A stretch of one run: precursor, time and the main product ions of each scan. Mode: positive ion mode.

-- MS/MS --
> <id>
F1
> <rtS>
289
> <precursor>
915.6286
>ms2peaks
(448.304, 1000)
(449.307, 313)
(430.294, 265)
(412.283, 255)
(355.261, 159)
(309.257, 118)
(337.250, 97)
(373.272, 86)
(413.286, 84)
(431.297, 78)
(450.310, 60)
(470.288, 42)
(356.266, 42)
(466.315, 35)
(310.259, 28)
(374.278, 27)
(338.256, 27)
(319.244, 22)

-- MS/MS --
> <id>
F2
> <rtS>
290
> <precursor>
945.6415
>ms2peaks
(426.298, 1000)
(444.309, 503)
(412.283, 309)
(480.330, 302)
(427.302, 299)
(337.251, 254)
(430.294, 202)
(462.319, 178)
(445.313, 151)
(466.314, 130)
(448.304, 86)
(413.287, 85)
(481.333, 83)
(338.255, 71)
(319.241, 54)
(431.297, 53)
(463.324, 52)
(428.305, 50)

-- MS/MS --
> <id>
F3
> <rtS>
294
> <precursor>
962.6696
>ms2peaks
(412.283, 1000)
(464.281, 673)
(430.293, 659)
(337.253, 248)
(466.314, 248)
(448.306, 240)
(413.288, 229)
(431.297, 161)
(465.287, 141)
(482.291, 138)
(426.298, 135)
(480.331, 104)
(500.299, 93)
(444.308, 89)
(488.296, 75)
(449.310, 62)
(319.242, 57)
(427.303, 53)

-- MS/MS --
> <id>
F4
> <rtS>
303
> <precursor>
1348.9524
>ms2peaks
(432.309, 1000)
(450.320, 785)
(414.299, 580)
(899.636, 370)
(433.313, 280)
(451.323, 224)
(900.639, 219)
(415.302, 163)
(901.641, 66)
(434.315, 44)
(452.326, 36)
(416.305, 27)
(902.642, 12)
(881.627, 10)

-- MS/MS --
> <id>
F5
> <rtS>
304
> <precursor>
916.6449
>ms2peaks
(412.283, 1000)
(414.298, 961)
(430.294, 514)
(432.308, 411)
(413.288, 312)
(415.302, 289)
(337.252, 243)
(431.297, 168)
(448.305, 161)
(466.314, 142)
(450.320, 119)
(433.313, 111)
(472.304, 91)
(339.267, 73)
(319.241, 53)
(468.308, 53)
(338.255, 52)
(449.308, 49)

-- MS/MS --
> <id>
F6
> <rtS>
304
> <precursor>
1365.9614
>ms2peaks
(466.315, 1000)
(432.309, 503)
(430.293, 356)
(450.317, 345)
(448.304, 315)
(467.319, 295)
(414.298, 268)
(412.284, 156)
(431.299, 135)
(433.312, 124)
(451.323, 108)
(470.285, 106)
(449.308, 92)
(415.302, 82)
(472.300, 81)
(915.632, 73)
(916.630, 68)
(413.289, 67)

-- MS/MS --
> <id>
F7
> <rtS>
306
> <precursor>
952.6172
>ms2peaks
(414.298, 1000)
(415.301, 275)
(432.308, 206)
(450.319, 157)
(464.282, 136)
(339.267, 82)
(433.312, 63)
(416.307, 55)
(451.321, 54)
(465.283, 37)
(502.306, 18)
(321.254, 18)
(340.276, 17)
(482.295, 15)
(215.177, 14)
(504.240, 12)
(412.280, 12)
(258.112, 12)

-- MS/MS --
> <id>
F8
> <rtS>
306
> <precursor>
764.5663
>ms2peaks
(414.298, 1000)
(415.302, 303)
(339.267, 123)
(432.309, 116)
(321.258, 53)
(450.318, 49)
(340.272, 42)
(416.306, 41)
(433.311, 28)
(215.180, 27)
(158.081, 21)
(229.156, 20)
(304.190, 20)
(278.175, 14)
(306.204, 14)
(229.192, 14)
(322.257, 13)
(175.148, 13)

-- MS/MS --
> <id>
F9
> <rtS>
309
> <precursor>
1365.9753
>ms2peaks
(450.320, 1000)
(451.323, 278)
(432.310, 244)
(414.299, 240)
(466.315, 170)
(899.636, 144)
(900.640, 92)
(433.313, 69)
(415.303, 64)
(916.643, 64)
(915.632, 58)
(472.302, 57)
(467.319, 49)
(452.328, 47)
(430.294, 47)
(448.305, 43)
(917.653, 29)
(901.643, 25)

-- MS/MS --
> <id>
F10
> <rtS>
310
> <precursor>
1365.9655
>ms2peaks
(450.320, 1000)
(466.313, 332)
(414.299, 310)
(432.309, 306)
(451.323, 298)
(430.295, 107)
(467.318, 100)
(415.303, 92)
(448.304, 89)
(899.637, 87)
(433.312, 80)
(915.629, 77)
(916.642, 69)
(412.284, 54)
(900.642, 46)
(452.327, 44)
(472.302, 37)
(431.297, 31)

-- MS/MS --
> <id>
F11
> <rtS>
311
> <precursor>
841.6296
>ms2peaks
(414.298, 1000)
(356.293, 545)
(415.302, 265)
(432.309, 181)
(339.267, 159)
(357.295, 140)
(374.305, 88)
(450.318, 84)
(392.316, 66)
(433.311, 54)
(321.257, 53)
(340.271, 44)
(416.310, 42)
(391.242, 34)
(451.323, 27)
(455.259, 26)
(215.180, 24)
(392.251, 24)

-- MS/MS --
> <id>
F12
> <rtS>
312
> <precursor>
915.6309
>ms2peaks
(414.298, 1000)
(412.282, 765)
(430.294, 409)
(432.308, 286)
(415.302, 279)
(450.319, 250)
(413.287, 213)
(337.251, 158)
(466.312, 145)
(448.304, 139)
(431.298, 121)
(433.312, 79)
(184.074, 77)
(451.323, 68)
(339.266, 58)
(449.306, 40)
(416.305, 40)
(467.316, 39)

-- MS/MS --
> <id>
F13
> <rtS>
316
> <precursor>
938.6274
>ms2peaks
(488.291, 1000)
(414.299, 904)
(415.302, 688)
(489.303, 375)
(416.308, 250)
(432.309, 211)
(472.299, 195)
(433.289, 172)
(429.198, 140)
(466.292, 128)
(467.300, 115)
(339.265, 111)
(468.305, 94)
(340.273, 82)
(104.108, 80)
(451.324, 79)
(490.303, 79)
(473.307, 76)

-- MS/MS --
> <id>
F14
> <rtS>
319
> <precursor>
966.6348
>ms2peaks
(414.298, 1000)
(432.308, 271)
(415.302, 270)
(450.321, 217)
(466.309, 164)
(412.283, 147)
(430.296, 118)
(433.313, 74)
(339.267, 71)
(451.322, 60)
(462.267, 59)
(448.303, 55)
(467.309, 54)
(431.299, 51)
(427.317, 43)
(413.287, 42)
(488.294, 41)
(482.323, 41)

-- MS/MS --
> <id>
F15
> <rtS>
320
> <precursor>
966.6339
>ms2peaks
(414.298, 1000)
(415.303, 291)
(432.309, 280)
(450.319, 239)
(433.314, 76)
(412.284, 71)
(451.323, 65)
(466.313, 65)
(430.295, 63)
(339.268, 53)
(416.307, 46)
(463.284, 35)
(413.288, 29)
(448.303, 29)
(462.267, 26)
(481.299, 25)
(464.282, 24)
(431.298, 23)

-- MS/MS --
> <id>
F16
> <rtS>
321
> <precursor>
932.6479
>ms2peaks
(412.283, 1000)
(414.300, 935)
(430.294, 754)
(466.313, 708)
(448.303, 347)
(415.303, 277)
(432.309, 265)
(482.324, 260)
(413.289, 258)
(450.320, 243)
(467.317, 231)
(431.297, 227)
(337.250, 174)
(339.267, 93)
(449.311, 86)
(483.324, 84)
(488.294, 74)
(184.074, 74)

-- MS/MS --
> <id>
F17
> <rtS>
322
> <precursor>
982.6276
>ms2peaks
(412.283, 1000)
(430.293, 694)
(414.298, 408)
(466.310, 323)
(413.287, 306)
(448.304, 268)
(337.251, 227)
(431.298, 198)
(481.296, 171)
(432.307, 158)
(463.284, 147)
(450.320, 137)
(467.316, 112)
(468.307, 105)
(415.299, 97)
(449.309, 88)
(401.340, 64)
(454.389, 61)

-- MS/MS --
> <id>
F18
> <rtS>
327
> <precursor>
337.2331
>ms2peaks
(335.217, 1000)
(305.222, 325)
(337.233, 270)
(335.296, 98)
(278.187, 94)
(277.218, 86)
(95.087, 78)
(294.247, 66)
(147.118, 60)
(227.149, 57)
(211.153, 55)
(195.093, 50)
(145.095, 49)
(105.073, 42)
(129.062, 39)
(278.261, 39)
(149.128, 36)
(199.150, 36)

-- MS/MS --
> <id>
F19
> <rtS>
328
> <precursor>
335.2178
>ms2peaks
(335.217, 1000)
(119.089, 106)
(129.068, 96)
(294.241, 86)
(227.146, 72)
(97.102, 70)
(133.062, 67)
(187.147, 66)
(107.088, 64)
(171.122, 63)
(305.150, 63)
(157.101, 60)
(195.099, 56)
(173.130, 55)
(135.122, 55)
(209.129, 55)
(95.092, 54)
(305.227, 53)

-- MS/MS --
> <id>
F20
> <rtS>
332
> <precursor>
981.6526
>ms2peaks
(518.320, 1000)
(184.073, 463)
(519.322, 248)
(412.280, 206)
(104.108, 199)
(430.294, 154)
(480.308, 133)
(414.301, 105)
(516.299, 93)
(452.312, 84)
(337.251, 81)
(428.310, 73)
(462.261, 69)
(413.287, 65)
(466.314, 65)
(481.304, 63)
(258.113, 58)
(448.308, 58)

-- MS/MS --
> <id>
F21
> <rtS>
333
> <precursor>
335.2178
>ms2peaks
(335.217, 1000)
(133.103, 159)
(195.094, 155)
(117.076, 112)
(119.087, 105)
(209.119, 105)
(147.083, 102)
(129.069, 91)
(133.066, 81)
(333.203, 81)
(110.103, 79)
(145.063, 79)
(135.043, 77)
(294.219, 77)
(105.066, 77)
(230.150, 75)
(247.055, 74)
(317.201, 74)

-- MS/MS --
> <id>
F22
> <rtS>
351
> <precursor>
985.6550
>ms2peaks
(520.337, 1000)
(184.074, 415)
(518.322, 390)
(521.341, 277)
(466.328, 217)
(104.107, 159)
(519.320, 126)
(496.338, 112)
(459.245, 97)
(467.329, 59)
(542.314, 55)
(522.346, 45)
(494.322, 44)
(502.327, 37)
(460.249, 31)
(488.302, 30)
(414.304, 28)
(258.109, 28)

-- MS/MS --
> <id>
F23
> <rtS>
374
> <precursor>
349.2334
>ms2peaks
(349.232, 1000)
(209.118, 69)
(109.102, 57)
(107.086, 45)
(161.135, 36)
(280.227, 31)
(261.216, 31)
(159.115, 30)
(109.069, 29)
(149.126, 28)
(139.072, 28)
(190.160, 27)
(123.077, 27)
(147.122, 27)
(195.106, 26)
(206.086, 26)
(133.100, 26)
(135.078, 26)

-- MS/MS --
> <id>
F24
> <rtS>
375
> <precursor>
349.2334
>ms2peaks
(349.231, 1000)
(163.115, 57)
(109.102, 55)
(143.088, 52)
(111.087, 48)
(95.088, 44)
(112.089, 41)
(125.097, 41)
(107.082, 40)
(347.208, 38)
(231.106, 36)
(262.232, 35)
(175.147, 35)
(199.116, 35)
(149.132, 35)
(163.153, 35)
(209.115, 34)
(199.064, 33)

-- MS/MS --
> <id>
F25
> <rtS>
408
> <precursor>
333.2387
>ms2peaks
(333.238, 1000)
(303.243, 203)
(331.261, 92)
(131.089, 86)
(301.227, 77)
(161.129, 62)
(272.221, 62)
(327.185, 61)
(203.051, 59)
(289.260, 56)
(273.104, 55)
(159.114, 54)
(176.061, 54)
(159.065, 52)
(275.246, 52)
(95.089, 49)
(301.196, 49)
(105.053, 48)

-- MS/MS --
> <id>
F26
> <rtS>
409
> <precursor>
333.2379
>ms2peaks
(333.240, 1000)
(303.240, 262)
(275.254, 110)
(107.084, 85)
(303.191, 80)
(147.112, 62)
(125.096, 58)
(121.095, 57)
(275.213, 53)
(109.042, 52)
(173.003, 52)
(229.068, 52)
(247.197, 49)
(289.253, 49)
(317.292, 48)
(163.152, 47)
(160.027, 46)
(273.234, 45)

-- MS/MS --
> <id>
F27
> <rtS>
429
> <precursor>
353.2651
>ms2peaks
(184.071, 1000)
(221.114, 772)
(249.149, 187)
(331.209, 143)
(235.134, 133)
(264.267, 121)
(222.121, 110)
(249.110, 101)
(265.270, 83)
(333.256, 79)
(221.081, 78)
(265.192, 77)
(292.252, 75)
(131.086, 74)
(150.116, 71)
(328.159, 71)
(168.150, 67)
(235.086, 65)

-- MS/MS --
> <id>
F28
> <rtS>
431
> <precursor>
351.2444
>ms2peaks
(221.114, 1000)
(184.071, 209)
(349.286, 166)
(222.113, 128)
(331.272, 109)
(125.003, 74)
(135.117, 44)
(264.257, 37)
(135.076, 34)
(180.087, 29)
(310.277, 28)
(349.248, 28)
(235.130, 26)
(260.204, 25)
(209.114, 23)
(262.224, 22)
(329.195, 22)
(320.261, 22)

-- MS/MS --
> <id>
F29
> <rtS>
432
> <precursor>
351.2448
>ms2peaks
(221.115, 1000)
(184.074, 459)
(349.284, 341)
(222.117, 212)
(349.214, 171)
(331.266, 91)
(310.280, 91)
(349.178, 83)
(303.276, 61)
(264.264, 58)
(264.241, 53)
(306.241, 47)
(311.278, 45)
(305.296, 43)
(289.260, 43)
(98.985, 41)
(313.272, 41)
(135.072, 40)

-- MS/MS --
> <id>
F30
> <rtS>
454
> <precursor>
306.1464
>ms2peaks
(252.125, 1000)
(251.118, 286)
(237.103, 183)
(238.111, 166)
(243.121, 164)
(253.118, 158)
(244.109, 155)
(260.124, 147)
(230.095, 123)
(247.132, 118)
(245.114, 99)
(276.138, 93)
(265.116, 68)
(229.090, 63)
(231.119, 62)
(268.139, 58)
(246.123, 56)
(277.141, 49)

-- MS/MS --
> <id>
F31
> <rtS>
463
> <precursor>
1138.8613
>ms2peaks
(780.551, 1000)
(781.554, 479)
(721.477, 250)
(782.558, 155)
(597.485, 128)
(722.481, 115)
(146.982, 78)
(598.487, 43)
(783.564, 33)
(723.488, 31)
(575.498, 27)
(184.073, 20)
(722.375, 14)
(599.497, 12)
(576.513, 11)
(778.532, 11)

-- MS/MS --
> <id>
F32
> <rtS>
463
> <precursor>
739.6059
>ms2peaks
(184.073, 1000)
(381.295, 417)
(146.983, 104)
(382.297, 99)
(559.472, 49)
(185.076, 47)
(537.483, 34)
(683.469, 26)
(125.001, 20)
(601.522, 18)
(333.218, 18)
(537.443, 17)
(383.303, 17)
(558.518, 16)
(381.204, 15)
(184.003, 13)
(382.239, 13)
(683.398, 12)

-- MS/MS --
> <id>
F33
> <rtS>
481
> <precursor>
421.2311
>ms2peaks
(421.227, 1000)
(321.141, 748)
(146.980, 680)
(221.054, 562)
(203.048, 159)
(322.152, 120)
(222.059, 93)
(419.307, 74)
(141.092, 68)
(189.008, 68)
(323.135, 59)
(171.031, 58)
(419.362, 57)
(154.996, 56)
(321.082, 55)
(109.093, 54)
(253.192, 52)
(335.192, 52)

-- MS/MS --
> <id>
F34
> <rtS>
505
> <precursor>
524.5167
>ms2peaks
(524.517, 1000)
(184.072, 245)
(104.106, 30)
(185.080, 19)
(522.514, 16)
(522.431, 13)
(341.301, 12)
(124.994, 10)
(147.999, 8)
(105.109, 8)
(506.299, 7)
(258.100, 7)
(507.482, 7)
(333.243, 6)
(226.249, 6)
(259.126, 6)
(186.083, 5)

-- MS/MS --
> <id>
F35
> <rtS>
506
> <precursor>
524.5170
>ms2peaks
(524.517, 1000)
(184.072, 254)
(104.108, 60)
(522.511, 20)
(125.000, 19)
(185.077, 14)
(104.084, 11)
(166.064, 11)
(341.299, 11)
(522.468, 9)
(226.241, 7)
(316.302, 6)
(339.296, 6)
(521.485, 6)
(522.370, 6)
(318.114, 6)
(465.249, 6)
(186.072, 6)

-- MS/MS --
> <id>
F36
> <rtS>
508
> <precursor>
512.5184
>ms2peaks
(512.517, 1000)
(510.497, 173)
(509.356, 36)
(510.382, 35)
(184.073, 20)
(510.292, 20)
(510.338, 16)
(509.303, 13)
(510.208, 10)
(469.374, 9)
(256.272, 8)
(283.253, 8)
(328.296, 8)
(256.243, 7)
(253.226, 6)
(369.306, 6)
(444.485, 6)
(274.278, 5)

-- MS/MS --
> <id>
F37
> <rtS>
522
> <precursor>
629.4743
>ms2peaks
(629.473, 1000)
(349.232, 595)
(627.453, 304)
(209.116, 193)
(350.234, 147)
(249.143, 144)
(331.230, 86)
(347.226, 83)
(235.128, 56)
(627.375, 50)
(350.196, 49)
(347.182, 44)
(351.241, 44)
(574.475, 41)
(626.526, 39)
(320.252, 36)
(184.076, 34)
(627.564, 34)

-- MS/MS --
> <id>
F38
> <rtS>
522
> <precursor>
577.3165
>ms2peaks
(535.269, 1000)
(577.315, 697)
(536.271, 347)
(537.276, 79)
(476.250, 24)
(507.273, 21)
(463.281, 20)
(542.502, 11)
(464.288, 11)
(538.279, 10)

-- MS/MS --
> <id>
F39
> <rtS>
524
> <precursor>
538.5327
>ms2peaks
(538.534, 1000)
(499.274, 27)
(492.478, 23)
(536.511, 23)
(535.271, 21)
(265.274, 21)
(536.263, 17)
(264.278, 16)
(282.281, 15)
(148.003, 14)
(476.502, 14)
(497.373, 12)
(502.256, 12)
(282.253, 11)
(139.071, 11)
(212.234, 11)
(284.294, 11)
(506.225, 9)

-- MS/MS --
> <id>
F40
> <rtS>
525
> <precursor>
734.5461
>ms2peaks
(184.073, 1000)
(454.290, 188)
(734.538, 153)
(455.295, 60)
(185.077, 59)
(456.285, 13)
(456.314, 13)
(186.077, 10)

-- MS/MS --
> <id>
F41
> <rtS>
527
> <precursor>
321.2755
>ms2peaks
(319.309, 1000)
(109.076, 161)
(304.285, 30)
(122.083, 26)
(108.070, 19)
(291.272, 19)
(135.098, 18)
(137.106, 16)
(319.205, 15)
(150.115, 13)
(121.075, 13)
(302.282, 12)
(110.080, 12)
(149.100, 11)

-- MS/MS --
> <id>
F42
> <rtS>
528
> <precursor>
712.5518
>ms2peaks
(414.300, 1000)
(184.077, 576)
(339.266, 535)
(415.304, 236)
(321.247, 197)
(158.078, 151)
(211.149, 144)
(215.178, 137)
(340.274, 94)
(292.192, 88)
(243.174, 81)
(227.174, 79)
(201.166, 76)
(177.133, 74)
(306.209, 73)
(542.498, 72)
(146.982, 68)
(243.214, 67)

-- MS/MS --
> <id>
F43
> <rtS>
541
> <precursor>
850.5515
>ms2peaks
(782.571, 1000)
(146.981, 580)
(783.568, 338)
(599.499, 328)
(723.497, 308)
(724.491, 234)
(600.507, 182)
(577.515, 178)
(784.570, 161)
(184.077, 145)
(578.515, 126)
(780.555, 121)
(725.523, 114)
(723.411, 78)
(783.479, 77)
(597.498, 76)
(597.467, 71)
(726.568, 64)

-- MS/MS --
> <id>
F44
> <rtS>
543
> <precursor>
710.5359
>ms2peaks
(454.291, 1000)
(710.529, 723)
(414.300, 382)
(184.075, 340)
(455.294, 257)
(339.269, 239)
(321.254, 91)
(185.077, 66)
(414.235, 64)
(229.161, 62)
(529.476, 60)
(201.158, 59)
(215.181, 58)
(184.046, 51)
(211.125, 49)
(708.536, 49)
(455.207, 47)
(229.201, 45)

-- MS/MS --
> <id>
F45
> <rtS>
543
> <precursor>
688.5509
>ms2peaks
(184.072, 1000)
(414.298, 575)
(339.265, 271)
(321.258, 201)
(158.073, 198)
(289.176, 183)
(415.305, 168)
(201.160, 141)
(211.149, 127)
(340.266, 120)
(215.180, 119)
(261.155, 107)
(252.154, 99)
(229.179, 99)
(686.504, 98)
(149.132, 96)
(212.134, 96)
(294.165, 96)

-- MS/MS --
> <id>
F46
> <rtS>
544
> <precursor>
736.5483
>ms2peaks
(184.073, 1000)
(454.290, 638)
(736.546, 394)
(455.294, 180)
(185.076, 91)
(456.301, 33)
(734.528, 25)
(124.999, 22)
(436.283, 12)

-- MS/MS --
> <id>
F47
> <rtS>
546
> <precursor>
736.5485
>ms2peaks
(184.072, 1000)
(454.291, 275)
(736.548, 212)
(455.295, 74)
(185.074, 54)
(734.532, 22)
(734.577, 15)
(125.000, 15)
(456.291, 13)
(681.495, 12)
(436.279, 11)

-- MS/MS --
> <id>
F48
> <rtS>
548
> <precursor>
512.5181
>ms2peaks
(512.520, 1000)
(510.280, 175)
(510.493, 121)
(510.427, 32)
(283.259, 21)
(256.263, 20)
(510.396, 19)
(469.385, 18)
(102.132, 17)
(228.219, 17)
(120.100, 16)
(282.196, 15)
(494.489, 15)

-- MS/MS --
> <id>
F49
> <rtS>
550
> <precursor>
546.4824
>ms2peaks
(546.481, 1000)
(544.548, 23)
(544.481, 16)
(544.256, 11)
(264.268, 11)
(521.280, 9)
(543.559, 9)
(476.256, 8)
(104.108, 8)
(528.519, 7)
(209.118, 6)
(528.365, 6)
(303.230, 5)
(528.469, 5)
(544.432, 5)
(543.451, 5)

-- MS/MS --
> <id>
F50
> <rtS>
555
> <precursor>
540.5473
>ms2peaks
(540.553, 1000)
(283.284, 53)
(111.086, 51)

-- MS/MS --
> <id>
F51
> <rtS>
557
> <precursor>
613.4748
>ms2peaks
(333.238, 1000)
(613.473, 980)
(331.220, 225)
(334.238, 175)
(333.182, 110)
(303.223, 75)
(611.454, 67)
(165.095, 61)
(250.260, 56)
(611.517, 52)
(334.297, 50)
(240.264, 47)
(317.203, 45)
(293.245, 44)
(212.238, 42)
(334.200, 40)
(546.479, 40)
(118.070, 39)

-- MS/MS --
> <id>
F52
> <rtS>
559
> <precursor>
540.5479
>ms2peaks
(540.547, 1000)
(264.267, 107)
(520.409, 52)
(538.528, 40)
(254.116, 28)
(521.413, 28)
(265.271, 20)
(282.283, 14)
(252.264, 9)
(256.131, 8)
(226.120, 8)
(241.110, 7)
(242.120, 7)
(282.245, 7)
(240.100, 6)
(252.228, 6)
(109.105, 6)
(265.200, 6)

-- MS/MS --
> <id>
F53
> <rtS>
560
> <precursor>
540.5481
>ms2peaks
(540.547, 1000)
(264.268, 167)
(520.412, 122)
(538.529, 54)
(521.420, 53)
(265.267, 40)
(252.270, 16)
(282.275, 16)
(252.244, 14)
(268.134, 13)
(256.132, 11)
(269.137, 10)
(301.059, 10)
(134.059, 10)
(282.164, 9)
(522.400, 9)
(299.057, 8)
(538.429, 8)

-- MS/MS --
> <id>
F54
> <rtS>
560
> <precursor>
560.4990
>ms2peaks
(560.493, 1000)
(494.280, 93)
(558.510, 69)
(557.470, 50)
(558.461, 49)
(557.393, 27)
(558.416, 24)
(221.046, 21)
(228.142, 20)
(191.169, 19)
(304.218, 19)
(349.234, 19)
(221.114, 19)
(542.429, 19)
(142.934, 16)
(138.052, 16)

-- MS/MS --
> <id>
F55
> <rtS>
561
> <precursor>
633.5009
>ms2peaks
(633.507, 1000)
(631.478, 743)
(349.232, 503)
(350.235, 394)
(221.116, 287)
(209.116, 187)
(630.499, 155)
(615.454, 139)
(630.372, 114)
(349.167, 93)
(332.225, 91)
(319.219, 88)
(235.131, 84)
(494.232, 82)
(331.222, 78)
(158.969, 77)
(347.221, 74)
(195.088, 72)

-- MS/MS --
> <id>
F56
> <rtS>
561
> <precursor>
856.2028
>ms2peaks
(856.204, 1000)
(146.982, 158)
(675.535, 103)
(355.068, 87)
(357.065, 75)
(799.516, 61)
(184.079, 58)
(356.074, 49)
(223.056, 48)
(725.493, 47)
(358.066, 46)
(666.489, 42)
(794.568, 42)
(361.028, 42)
(795.574, 41)
(784.586, 38)
(724.505, 37)
(676.524, 36)

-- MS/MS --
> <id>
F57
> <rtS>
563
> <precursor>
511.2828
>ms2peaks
(142.940, 1000)
(509.271, 97)
(469.383, 90)
(240.266, 80)
(142.909, 79)
(165.166, 69)
(160.946, 66)

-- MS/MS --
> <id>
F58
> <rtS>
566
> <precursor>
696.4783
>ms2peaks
(560.500, 1000)
(561.501, 319)
(264.267, 150)
(562.509, 75)
(282.282, 31)
(252.268, 30)
(265.275, 29)
(562.444, 27)
(693.500, 23)
(563.510, 23)
(187.148, 20)
(265.242, 18)
(264.170, 17)
(109.098, 15)
(561.356, 15)
(309.282, 14)
(488.455, 14)
(421.229, 14)

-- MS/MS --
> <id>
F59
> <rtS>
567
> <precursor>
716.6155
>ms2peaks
(716.616, 1000)
(414.298, 206)
(415.306, 101)
(184.075, 97)
(164.916, 68)
(339.266, 63)
(713.575, 44)
(321.254, 36)
(713.498, 36)
(158.080, 35)
(229.164, 34)
(340.272, 34)
(257.185, 32)
(438.310, 30)
(175.146, 30)
(159.113, 29)
(203.183, 27)
(714.587, 27)

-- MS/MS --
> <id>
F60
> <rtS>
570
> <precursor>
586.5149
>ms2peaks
(586.511, 1000)
(333.237, 148)
(584.501, 138)
(584.463, 92)
(565.549, 86)
(556.513, 72)
(137.044, 65)
(583.501, 59)
(309.202, 48)
(583.455, 47)
(584.365, 44)
(344.325, 37)
(547.417, 36)
(305.197, 35)
(583.388, 34)
(279.233, 33)
(568.521, 32)
(542.471, 31)

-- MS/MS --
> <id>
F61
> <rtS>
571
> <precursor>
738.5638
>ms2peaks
(454.289, 1000)
(184.075, 807)
(738.563, 692)
(455.299, 347)
(454.229, 170)
(735.562, 91)
(185.075, 82)
(736.529, 82)
(454.175, 66)
(455.193, 57)
(186.082, 54)
(672.614, 52)
(456.290, 49)
(206.895, 47)
(124.998, 45)
(735.479, 44)
(372.234, 44)
(673.461, 44)

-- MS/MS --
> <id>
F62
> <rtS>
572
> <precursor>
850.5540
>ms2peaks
(782.572, 1000)
(146.981, 931)
(783.575, 592)
(599.503, 484)
(723.496, 444)
(577.517, 314)
(724.502, 261)
(600.509, 195)
(784.583, 171)
(578.515, 157)
(723.398, 105)
(782.437, 100)
(601.505, 97)
(725.513, 90)
(597.490, 89)
(147.978, 78)
(794.574, 73)
(599.406, 71)

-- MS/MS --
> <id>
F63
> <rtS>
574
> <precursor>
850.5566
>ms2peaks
(782.564, 1000)
(146.982, 928)
(723.500, 694)
(599.493, 526)
(783.579, 381)
(577.518, 278)
(724.498, 264)
(600.509, 185)
(784.606, 136)
(784.569, 116)
(725.509, 95)
(578.529, 89)
(781.556, 88)
(780.545, 81)
(577.452, 74)
(184.062, 70)
(794.535, 63)
(578.477, 63)

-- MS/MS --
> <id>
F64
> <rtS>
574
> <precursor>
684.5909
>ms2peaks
(684.592, 1000)
(615.496, 58)
(562.520, 52)
(333.243, 37)
(560.503, 29)
(616.498, 22)
(615.393, 17)
(666.546, 17)
(641.622, 16)
(264.271, 16)
(682.575, 15)
(218.925, 14)
(421.218, 14)
(401.254, 13)
(252.104, 12)
(669.620, 12)
(227.175, 11)
(361.272, 11)

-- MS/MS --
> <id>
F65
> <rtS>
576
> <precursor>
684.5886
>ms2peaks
(684.592, 1000)
(562.510, 78)
(615.487, 77)
(333.239, 51)
(560.499, 43)
(682.548, 32)
(226.952, 30)
(560.465, 30)
(616.508, 28)
(401.267, 27)
(614.473, 26)
(666.575, 25)
(682.433, 24)
(315.198, 24)
(297.226, 23)
(615.427, 20)
(681.588, 20)
(118.090, 20)

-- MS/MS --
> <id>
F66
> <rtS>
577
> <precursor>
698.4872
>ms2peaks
(562.514, 1000)
(563.527, 383)
(645.364, 356)
(574.509, 231)
(560.503, 184)
(645.306, 145)
(184.075, 133)
(561.500, 130)
(560.458, 118)
(494.291, 115)
(564.535, 88)
(495.296, 74)
(646.372, 74)
(560.255, 68)
(696.534, 57)
(645.249, 52)
(562.373, 49)
(341.154, 48)

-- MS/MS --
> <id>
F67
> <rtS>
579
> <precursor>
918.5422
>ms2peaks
(782.561, 1000)
(146.984, 921)
(783.576, 521)
(599.497, 417)
(723.481, 377)
(226.946, 233)
(600.496, 178)
(724.486, 177)
(577.517, 134)
(783.502, 121)
(721.477, 111)
(510.284, 104)
(784.564, 93)
(780.535, 83)
(666.441, 80)
(725.505, 79)
(601.483, 76)
(851.570, 76)

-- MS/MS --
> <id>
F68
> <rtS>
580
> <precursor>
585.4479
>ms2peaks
(585.444, 1000)
(529.380, 74)
(511.376, 73)
(565.520, 60)
(530.383, 49)
(115.966, 43)
(583.480, 43)
(556.505, 42)
(322.245, 39)
(226.945, 38)
(511.335, 38)
(556.546, 36)
(321.069, 35)
(104.956, 34)
(113.119, 34)
(546.536, 33)
(322.310, 32)
(530.430, 32)

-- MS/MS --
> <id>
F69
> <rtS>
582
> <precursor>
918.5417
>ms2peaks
(782.566, 1000)
(146.982, 756)
(723.503, 605)
(783.582, 605)
(599.502, 539)
(226.951, 330)
(724.505, 305)
(794.579, 232)
(783.507, 222)
(577.521, 203)
(600.499, 194)
(725.558, 172)
(578.526, 162)
(725.498, 148)
(780.522, 130)
(724.450, 123)
(158.959, 115)
(264.264, 115)

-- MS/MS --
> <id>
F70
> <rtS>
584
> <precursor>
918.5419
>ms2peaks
(782.560, 1000)
(146.984, 782)
(783.568, 621)
(599.496, 407)
(723.495, 316)
(724.494, 312)
(226.946, 192)
(784.574, 159)
(782.433, 135)
(600.515, 121)
(577.491, 103)
(577.524, 102)
(725.511, 99)
(666.484, 98)
(510.281, 93)
(783.481, 82)
(722.489, 79)
(667.496, 78)

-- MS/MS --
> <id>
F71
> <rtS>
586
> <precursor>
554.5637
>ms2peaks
(554.567, 1000)
(552.550, 147)
(264.266, 135)
(552.473, 69)
(250.242, 67)
(265.269, 50)
(282.274, 44)
(551.359, 41)
(494.292, 38)
(216.925, 37)
(552.416, 30)
(280.293, 29)
(298.311, 29)
(268.258, 28)
(551.454, 28)
(299.319, 25)
(321.139, 24)
(551.288, 24)

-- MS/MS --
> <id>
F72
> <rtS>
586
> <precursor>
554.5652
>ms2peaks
(554.562, 1000)
(264.268, 168)
(552.537, 91)
(536.538, 73)
(494.285, 52)
(551.464, 50)
(552.437, 50)
(552.492, 42)
(265.276, 38)
(551.432, 38)
(280.299, 37)
(495.305, 37)
(421.231, 33)
(537.549, 33)
(298.302, 32)
(250.254, 29)
(158.967, 23)
(551.297, 23)

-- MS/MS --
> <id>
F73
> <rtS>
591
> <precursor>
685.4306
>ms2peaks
(685.432, 1000)

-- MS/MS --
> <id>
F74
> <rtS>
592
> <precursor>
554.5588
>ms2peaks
(554.557, 1000)
(552.548, 96)
(494.294, 69)
(216.924, 52)
(421.222, 46)
(298.314, 41)
(536.535, 34)
(284.291, 32)
(282.287, 31)
(537.517, 30)
(264.275, 30)
(266.276, 29)
(256.255, 28)
(270.280, 26)
(284.224, 24)
(271.280, 23)
(216.808, 22)
(116.979, 22)

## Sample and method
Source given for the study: animalia
Acquired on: maXis
Preparation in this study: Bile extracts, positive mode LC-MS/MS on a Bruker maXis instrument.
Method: positive mode LC-MS/MS, maXis
Material: bile
Study: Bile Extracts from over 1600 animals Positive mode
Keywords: Bile Acids, Animals, Bile Salts
MassIVE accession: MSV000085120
